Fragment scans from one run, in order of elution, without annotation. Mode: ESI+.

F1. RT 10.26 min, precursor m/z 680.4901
m/z  Relative intensity
115.0787  39
117.0936  89
133.0875  35
157.1251  37
175.1355  41
177.1132  30
186.1276  32
313.2002  31
333.1939  32
352.2140  28
380.2498  46
389.2520  53
391.2297  38
402.2621  31
410.2585  58
438.2902  34
439.2795  54
446.2865  29
447.2942  69
467.3089  60
468.2996  100
468.8022  30
496.3232  28
497.3225  42
497.8232  36
505.3351  52
526.3403  42
563.3743  38
624.4228  39
677.4579  47
677.7836  32
678.1190  46
678.4450  87
678.6898  34
678.7771  34
678.9446  28

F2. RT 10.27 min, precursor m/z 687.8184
m/z  Relative intensity
115.0791  31
117.0944  51
133.0903  33
175.1353  55
186.1262  30
233.1759  31
380.2450  35
389.2486  46
409.2646  28
438.2861  41
439.2725  40
447.2924  83
467.3094  30
468.7996  34
497.3261  34
505.3351  37
526.3408  34
563.3716  41
621.4156  56
672.7903  28
679.4579  40
680.4656  30
681.4349  39
684.7090  37
684.9631  100
685.2136  80
685.4605  66
685.7161  33
686.2255  31

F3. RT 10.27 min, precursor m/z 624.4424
m/z  Relative intensity
117.0933  4
157.1231  3
380.2489  3
389.2547  5
402.2594  3
431.2802  3
433.2789  4
447.2950  5
477.9836  4
489.3226  3
491.3154  3
496.3296  4
505.3410  5
540.0056  14
558.0198  4
563.3752  4
607.4018  4
621.4167  12
621.9523  3
622.0280  100
622.4220  5

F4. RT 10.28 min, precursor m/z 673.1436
m/z  Relative intensity
99.0845  46
108.0902  43
117.0939  68
157.1250  29
175.1339  33
313.1993  32
380.2490  29
389.2467  59
405.2459  35
409.2654  53
429.2824  31
447.2901  66
463.2873  30
505.3353  59
563.3789  30
621.4244  41
637.4084  32
671.4414  100

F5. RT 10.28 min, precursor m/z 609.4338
m/z  Relative intensity
87.0469  47
108.0889  51
117.0945  46
157.1239  40
175.1341  60
233.1796  46
313.2010  48
371.2408  48
380.2461  34
389.2530  70
447.2938  100
467.3054  36
505.3333  79
525.3505  36
563.3770  59
607.4000  41

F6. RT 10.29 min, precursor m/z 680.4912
m/z  Relative intensity
89.0625  34
117.0948  100
157.1260  36
175.1348  38
177.1138  35
233.1761  37
313.2012  41
380.2439  60
381.2359  51
389.2530  54
391.2284  39
409.2620  51
410.2538  60
410.7585  34
417.2632  32
429.2803  33
438.2862  49
439.2762  42
447.2924  74
449.2779  32
467.2948  37
467.7946  33
468.2993  75
496.3260  49
497.3205  63
497.8255  37
505.3327  55
526.3436  37
555.3639  35
621.4111  35
624.0852  36
624.4249  35
658.1115  33
677.4520  73
678.1122  38
678.4476  77

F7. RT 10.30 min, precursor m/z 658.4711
m/z  Relative intensity
81.0345  39
87.0471  53
108.0886  78
115.0769  73
117.0941  99
157.1281  53
175.1364  65
233.1774  66
313.1989  48
389.2496  77
409.2655  44
438.2884  50
447.2950  83
477.3037  55
505.3297  84
535.3434  53
563.3782  49
621.4227  57
654.9673  77
655.4581  53
656.4214  86
656.6737  100
656.9221  77

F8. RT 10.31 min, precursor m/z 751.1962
m/z  Relative intensity
87.0482  47
99.0837  48
115.0781  79
117.0941  69
133.0872  41
175.1358  68
233.1786  74
330.1992  45
409.2689  43
439.2791  77
446.7950  41
447.2961  46
448.2947  45
454.2869  46
475.3135  45
505.3270  69
562.3646  41
673.1163  48
681.4446  46
702.1340  44
702.4689  42
702.8098  53
707.9781  61
708.2236  64
708.4642  46
710.4794  72
710.7224  83
721.8175  50
732.4905  42
736.4957  46
747.5046  76
748.8240  49
749.5234  100

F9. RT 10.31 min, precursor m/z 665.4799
m/z  Relative intensity
115.0775  7
117.0943  14
165.1022  5
175.1370  5
186.1246  5
313.2020  7
359.2245  5
380.2499  8
388.2428  9
388.7486  6
389.2515  8
395.2560  6
405.2440  11
409.2679  11
417.2644  12
417.7675  6
438.2844  9
446.2852  12
446.7894  5
447.2943  12
453.2924  7
467.3150  7
467.8127  5
475.3078  14
504.3307  11
504.8304  6
505.3344  6
533.3529  8
662.4572  6
662.7063  10
662.9467  63
663.1974  100
663.4471  84
663.6983  45
663.7720  6
663.9471  20

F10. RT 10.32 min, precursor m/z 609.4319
m/z  Relative intensity
117.0938  58
175.1366  47
389.2497  100
409.2701  54
438.2940  47
447.2964  99
505.3302  75
563.3849  67

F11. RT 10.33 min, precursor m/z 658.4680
m/z  Relative intensity
108.0894  65
115.0783  40
117.0950  93
157.1246  38
175.1361  74
233.1765  46
313.2001  46
389.2495  100
395.2531  56
409.2680  45
419.2672  51
424.2794  60
447.2899  98
467.3083  40
477.3031  40
482.3166  53
505.3344  65
525.3508  38
563.3777  56
621.4241  61
651.4333  51
656.4257  40
656.6821  39

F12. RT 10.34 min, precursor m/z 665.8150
m/z  Relative intensity
117.0947  12
175.1352  7
186.1284  8
347.2067  9
359.2276  8
380.2503  11
388.2452  11
389.2560  12
405.2457  10
409.2690  13
409.7729  7
417.2697  11
417.7675  6
438.2887  8
438.7886  7
446.2879  19
446.7910  7
447.2946  12
453.2947  8
460.3060  7
463.2948  7
467.2990  8
475.3049  15
504.3304  13
505.3364  10
533.3478  10
563.3766  7
662.4478  8
662.7131  21
662.9513  67
663.1990  100
663.4503  98
663.7028  46
663.7720  7
663.9552  30
664.2033  10

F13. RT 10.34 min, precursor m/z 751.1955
m/z  Relative intensity
115.0780  54
117.0921  71
157.1266  53
175.1384  60
186.1285  63
389.2515  45
395.2547  41
409.2691  46
447.2814  43
476.2984  44
505.3273  78
525.3542  43
534.3377  53
563.3682  49
621.4172  43
673.1236  59
679.4653  55
707.9537  43
708.2153  60
708.4601  51
710.4710  84
710.7372  49
721.8268  42
722.1616  40
732.7386  49
736.1661  100
736.4954  61
736.8391  56
737.5076  47
747.5023  49
747.7596  88
748.0002  49
749.5154  55

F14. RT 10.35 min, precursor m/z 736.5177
m/z  Relative intensity
115.0791  23
117.0951  44
157.1267  26
175.1350  30
233.1802  22
389.2485  39
391.2314  25
396.2408  27
409.2612  28
425.2642  32
438.2908  29
447.2892  60
454.2864  26
467.3001  30
482.3135  26
563.3752  24
651.4416  22
658.1140  29
658.4436  26
679.4627  24
681.4365  28
696.9540  27
697.4623  30
721.4875  51
721.8125  22
723.4940  25
732.7308  48
732.9908  100
733.2435  84
733.4905  34
733.7465  34

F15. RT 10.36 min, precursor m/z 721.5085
m/z  Relative intensity
99.0829  36
115.0771  33
117.0944  100
157.1261  40
175.1372  41
186.1303  41
388.2393  60
395.2546  37
417.2687  35
446.2874  36
447.2895  57
461.7937  46
475.3068  44
482.8186  35
497.3162  35
504.3224  44
533.3583  40
554.8688  37
667.4511  39
672.7789  49
673.1160  60
679.4601  36
702.1490  62
702.4780  72
709.4631  33
717.8148  60
718.1420  32
718.9691  54
719.1290  52
719.2184  98
719.4832  97
719.7156  58

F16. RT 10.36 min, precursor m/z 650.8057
m/z  Relative intensity
81.0345  34
117.0934  60
157.1066  34
175.1361  65
233.1788  40
313.1995  40
351.2232  33
361.2231  37
366.2292  52
380.2458  71
389.2516  94
395.2519  95
409.2682  92
409.7720  37
419.2598  47
424.2696  100
424.7757  46
438.2877  70
447.2944  88
453.2909  93
453.7970  42
467.3096  66
467.8120  50
477.3004  58
482.3116  70
482.8182  62
505.3376  49
511.3406  50
511.8371  51
525.3517  39
563.3814  35
569.3788  36
621.4178  40
647.4366  34
648.4329  66
648.7692  36

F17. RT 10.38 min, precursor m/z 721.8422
m/z  Relative intensity
87.0493  59
115.0789  46
117.0935  100
133.0901  60
157.1230  47
175.1350  96
233.1763  45
389.2483  48
403.2477  44
438.2862  42
447.2917  62
453.2916  44
461.2924  55
467.3024  42
490.3162  59
496.3196  41
505.3359  47
525.3535  68
563.3812  48
607.3997  47
621.4190  46
679.4644  46
718.8322  45
718.9752  52
719.4695  82
719.7145  54

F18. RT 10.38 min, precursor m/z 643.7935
m/z  Relative intensity
87.0478  10
99.0848  8
108.0880  10
117.0932  12
157.1238  9
175.1351  12
233.1772  10
361.2183  6
371.2444  8
375.2377  6
380.7475  5
389.2522  10
402.2651  7
429.2763  5
433.2785  8
438.2843  7
505.3367  13
547.3658  6
563.3792  9
621.4241  8
640.9330  85
641.1244  6
641.1859  100
641.4346  56
641.6866  42
641.9362  25
642.1849  7

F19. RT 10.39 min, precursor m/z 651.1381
m/z  Relative intensity
117.0944  24
157.1047  17
175.1357  24
313.2021  18
351.2274  19
361.2241  23
366.2277  34
380.2485  34
380.7496  23
389.2429  25
395.2557  44
409.2696  40
419.2596  34
424.2733  53
424.7757  22
431.2827  21
438.2883  42
447.2923  47
453.2898  35
453.7982  31
460.3038  16
467.3109  24
467.8123  17
477.3049  30
482.3160  36
489.3172  17
496.3318  24
511.3399  16
511.8330  17
525.3516  19
563.3754  20
621.4243  17
648.0962  19
648.7584  23
649.0983  18
649.4257  100

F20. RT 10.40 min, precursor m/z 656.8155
m/z  Relative intensity
117.0939  86
175.1349  66
313.2020  46
331.2111  52
380.2499  46
389.2510  100
395.2569  47
419.2595  50
424.2826  51
438.2803  58
447.2929  88
448.3031  49
453.2953  60
505.3333  83
540.3606  52
563.3730  67
621.4131  60
651.4223  71
653.1903  71
653.4344  98
653.7756  73
654.1088  63
654.4503  88

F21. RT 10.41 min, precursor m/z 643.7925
m/z  Relative intensity
87.0481  7
108.0902  12
117.0947  17
157.1257  11
175.1338  10
331.2125  7
371.2408  8
375.2329  7
389.2507  13
402.2625  9
409.2693  10
438.2951  15
447.2939  16
489.3254  9
491.3228  7
505.3360  10
563.3752  11
607.4005  10
621.4183  10
640.9348  83
641.1850  100
641.4337  93
641.6852  39
641.9379  25

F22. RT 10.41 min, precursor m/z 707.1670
m/z  Relative intensity
99.0852  41
108.0878  33
117.0947  31
133.0891  33
157.1257  30
380.2494  33
395.2516  32
409.2687  36
482.3154  31
497.3189  38
505.3434  43
651.4225  30
679.4531  34
687.4631  44
687.7990  36
688.4667  37
688.9695  42
703.4720  30
704.1371  39
704.2063  32
704.4685  43
705.1376  31
705.4943  100

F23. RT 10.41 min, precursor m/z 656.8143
m/z  Relative intensity
117.0939  38
331.2085  24
351.2212  23
361.2202  25
366.2326  23
389.2542  48
409.2694  29
424.2761  23
431.2825  22
433.2782  28
438.2874  39
447.2955  51
467.3097  42
467.8023  21
482.3153  32
496.3293  32
505.3333  35
563.3751  25
607.3990  21
653.1837  23
653.4348  100
653.7783  68
653.9250  40
654.1177  40
654.4481  35
654.9397  21

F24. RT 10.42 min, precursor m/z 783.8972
m/z  Relative intensity
117.0925  35
175.1353  23
186.1286  25
351.2299  20
380.2460  33
380.7474  18
389.2521  16
409.2718  30
438.2900  45
447.2925  29
467.3100  41
467.8120  24
496.3329  29
496.8285  31
525.3487  23
554.3716  21
554.8763  26
583.3915  19
583.8978  17
679.4609  25
721.4858  25
721.8318  17
722.1561  17
731.1570  33
736.4973  18
737.4942  19
765.8469  16
780.1837  78
780.2684  23
780.5247  100
780.8548  59
781.1877  29
781.5233  29
782.2082  15

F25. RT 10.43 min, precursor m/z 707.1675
m/z  Relative intensity
87.0468  55
115.0776  54
117.0932  100
175.1360  55
391.2340  44
402.2549  44
431.2780  43
438.2830  66
439.2837  52
447.2866  68
467.3041  54
468.2975  74
475.3045  48
477.3069  41
497.3172  58
505.3339  90
555.3663  43
563.3774  64
688.7113  44
695.4538  45
704.2042  52
704.4601  46
705.4882  96

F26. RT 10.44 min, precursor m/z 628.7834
m/z  Relative intensity
108.0900  45
115.0785  41
117.0945  58
137.1106  31
175.1358  49
233.1776  35
313.1987  31
371.2436  40
375.2304  39
389.2513  100
438.2817  43
447.2918  50
467.3078  36
496.3307  33
505.3362  75
525.3527  34
563.3738  83
621.4186  82
622.4084  33

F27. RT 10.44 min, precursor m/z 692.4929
m/z  Relative intensity
115.0807  8
117.0928  18
133.0879  9
137.1071  11
157.1232  9
175.1373  8
233.1755  11
313.2047  8
389.2485  9
409.2714  9
431.2704  9
447.2878  15
475.3113  8
504.3297  9
505.3285  8
533.3425  7
621.4155  9
672.7891  13
673.1156  9
673.4489  8
674.9341  20
675.1887  17
675.4427  12
675.7001  8
688.7152  41
688.9647  100
689.2177  62
689.4670  47
689.7173  12

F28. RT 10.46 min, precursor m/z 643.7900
m/z  Relative intensity
389.2482  15
409.2671  14
431.2799  14
433.2777  11
438.2857  9
447.2923  20
460.3045  14
467.3067  10
505.3342  13
563.3715  12
607.4052  10
621.4175  12
640.9330  87
641.1824  100
641.4352  90
641.6860  49
641.9298  51
642.1720  49

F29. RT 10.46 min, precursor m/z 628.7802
m/z  Relative intensity
108.0889  64
115.0793  47
117.0938  75
175.1340  53
233.1783  30
313.2001  39
331.2066  40
389.2480  81
409.2651  31
438.2897  34
445.2781  30
447.2943  100
467.3073  30
467.8094  45
496.3274  33
505.3339  62
563.3718  57
621.4197  46

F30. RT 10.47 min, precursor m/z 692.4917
m/z  Relative intensity
87.0469  14
108.0896  11
115.0784  13
117.0938  19
157.1249  14
371.2405  9
389.2563  13
409.2682  13
417.2651  9
438.2869  10
446.2845  10
447.2972  19
489.3109  10
505.3299  17
525.3491  11
533.3436  10
563.3725  17
621.4153  17
637.4105  12
651.4283  12
674.9412  13
675.4377  10
680.4649  10
688.7125  32
688.9659  100
689.2142  68
689.4659  52
689.7206  26

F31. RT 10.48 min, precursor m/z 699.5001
m/z  Relative intensity
117.0944  49
175.1340  48
186.1264  33
255.1580  29
380.2462  49
381.2380  32
388.2421  27
389.2555  60
402.2595  28
409.2675  49
410.2588  83
438.2825  47
438.7912  38
439.2797  60
446.2822  37
447.2892  64
449.2726  38
467.3128  38
468.2984  59
496.3297  36
497.3233  55
497.8161  37
526.3347  40
563.3730  27
565.3561  28
643.4442  67
643.7699  91
644.1071  66
677.4570  34
677.7953  47
678.1309  42
696.9546  38
697.2070  41
697.4609  100
697.7128  35
697.7991  45

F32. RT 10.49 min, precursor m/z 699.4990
m/z  Relative intensity
117.0934  50
175.1345  48
186.1263  42
351.2220  35
352.2134  46
380.2483  37
381.2392  49
389.2502  66
409.2641  47
410.2596  55
438.2866  54
439.2817  66
439.7778  32
447.2915  59
467.3094  64
467.8078  32
468.3046  53
468.8006  48
496.3161  43
497.3230  68
505.3338  37
526.3394  30
526.8378  32
643.4383  86
643.7732  100
644.1051  77
644.4453  33
677.4574  84
677.7892  67
678.1324  47
678.4589  34
679.4557  34
696.9538  35
697.1204  35
697.2089  53
697.4606  74

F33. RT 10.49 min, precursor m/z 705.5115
m/z  Relative intensity
117.0936  14
175.1341  12
331.2103  11
389.2491  15
409.2655  17
410.2620  11
410.7611  12
438.2877  13
439.2771  16
447.2948  17
467.3070  19
468.3031  22
468.8021  14
505.3325  20
526.8416  13
621.4133  18
679.4579  22
681.4401  13
688.7156  18
701.7979  64
702.1385  100
702.4705  88
702.8045  31

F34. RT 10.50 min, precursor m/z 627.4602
m/z  Relative intensity
108.0890  30
175.1347  35
313.1998  40
331.2112  34
371.2409  33
380.2453  38
389.2504  67
409.2656  55
409.7726  29
438.2892  80
438.7912  34
447.2926  100
505.3350  69
525.3502  36
563.3760  55
621.4188  77
622.4185  32
624.0887  42
624.4277  68
624.7629  32

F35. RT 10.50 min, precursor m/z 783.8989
m/z  Relative intensity
117.0951  44
157.1241  36
175.1369  30
186.1245  34
215.1455  26
342.2219  24
380.7463  25
389.2566  46
409.2680  46
438.2875  58
438.7886  36
447.3006  59
467.3087  100
467.8105  54
496.3311  86
496.8364  30
505.3322  34
525.3516  74
525.8539  30
554.3685  32
563.3735  31
583.3987  40
621.4142  37
641.4461  27
679.4607  38
707.1379  29
737.5099  41
779.8529  35
780.1818  93
780.5165  60
780.8541  33
781.5215  36

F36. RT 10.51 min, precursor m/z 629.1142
m/z  Relative intensity
117.0939  67
175.1352  40
389.2505  75
409.2679  51
438.2888  58
447.2934  100
467.3118  49
496.3315  57
505.3334  74
525.3523  39
563.3761  76
621.4189  75

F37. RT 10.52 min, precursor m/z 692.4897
m/z  Relative intensity
117.0928  12
133.0886  13
175.1362  12
380.2505  12
388.2479  14
389.2532  15
409.2674  12
417.2666  12
438.2893  18
446.2831  16
447.2943  16
463.2858  14
475.3105  19
505.3309  13
525.3531  11
563.3740  17
621.4174  14
679.4562  17
688.7147  23
688.9656  100
689.2153  63
689.4642  33
689.7163  26
689.9597  11

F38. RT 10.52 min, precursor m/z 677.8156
m/z  Relative intensity
99.0843  19
115.0802  15
117.0945  34
157.1045  16
175.1349  19
361.2218  15
389.2495  26
395.2540  21
409.2643  19
424.2767  15
438.2890  23
447.2878  25
453.2942  26
467.3069  25
505.3364  21
511.3376  16
563.3778  23
621.4213  22
674.2100  19
674.4608  26
674.6971  20
674.9461  69
675.1949  94
675.4491  100
675.6943  33
675.9474  26

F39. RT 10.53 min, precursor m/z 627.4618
m/z  Relative intensity
117.0940  52
175.1362  62
313.2003  63
380.2488  43
389.2514  100
409.2704  65
409.7699  40
438.2863  78
447.2916  97
467.3082  77
467.8076  38
496.3305  42
496.8393  43
505.3321  82
563.3755  62
621.4180  74
622.4269  37
624.4228  38
624.7587  41

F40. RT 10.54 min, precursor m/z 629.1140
m/z  Relative intensity
117.0936  69
380.2478  65
389.2555  72
409.7690  48
438.2893  77
447.2915  100
467.3092  67
496.3291  62
505.3340  87
563.3764  86
621.4157  93

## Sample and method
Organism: Mus musculus
Mass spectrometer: impact
Sample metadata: time: day 0 post-infection; material: feces; latitude and longitude as deposited: 32.84 N, 117.26 W; method: LC-MS C18 positive ESI, maXis Impact; health: Chagas disease (infected); infection phase: pre; treatment: Trypanosoma cruzi infection (CL+Luc); extract: 50% methanol
MassIVE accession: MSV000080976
